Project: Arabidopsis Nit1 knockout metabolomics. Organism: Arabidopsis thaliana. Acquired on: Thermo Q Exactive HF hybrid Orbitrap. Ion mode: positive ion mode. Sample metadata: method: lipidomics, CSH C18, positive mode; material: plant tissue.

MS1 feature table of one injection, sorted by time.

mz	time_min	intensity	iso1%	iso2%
263.8198	8.86	2.4e6	-	-
263.5698	8.86	2.2e6	-	-
1056.4297	8.86	1.6e6	-	-
263.8288	8.86	1.5e6	-	-
264.0784	8.86	1.4e6	35	-
264.3192	8.86	1.4e6	27	-
263.5789	8.86	1.4e6	-	-
1125.3797	8.86	1.1e6	101	-
617.5712	8.86	6.2e5	-	-
1082.3121	8.86	2.2e6	-	-
1107.3095	8.86	1.8e6	56	39
1084.3106	8.86	1.4e6	53	31
866.7282	8.86	1.3e6	72	-
871.6791	8.86	9.4e5	57	-
727.6224	8.86	7.6e5	25	-
652.6400	8.86	5.0e5	-	-
141.0006	8.88	4.4e6	-	-
214.1057	8.88	5.8e5	-	-
397.3833	8.91	2.9e6	28	-
708.6299	8.91	2.0e6	45	11
920.7712	8.91	1.7e6	61	-
806.6280	8.91	1.6e6	58	24
913.6691	8.91	1.3e6	56	26
191.0705	8.91	9.8e5	-	-
409.3832	8.91	9.3e5	26	-
713.5855	8.91	7.5e5	54	-
919.7506	8.91	7.2e5	-	-
612.5589	8.91	5.8e5	-	-
599.5047	8.91	5.7e5	57	-
543.4930	8.91	5.6e5	-	-
962.8178	8.91	7.4e5	84	-
882.7344	8.94	5.6e5	62	-
764.6352	8.94	8.4e5	54	-
216.9230	8.98	6.3e5	-	-
896.7877	8.98	5.8e5	62	28
614.5883	8.98	5.6e5	55	-
317.1152	8.98	5.1e5	-	-
413.2667	8.99	2.6e6	25	3
209.0811	8.99	1.1e6	12	-
611.5562	8.99	8.3e5	-	-
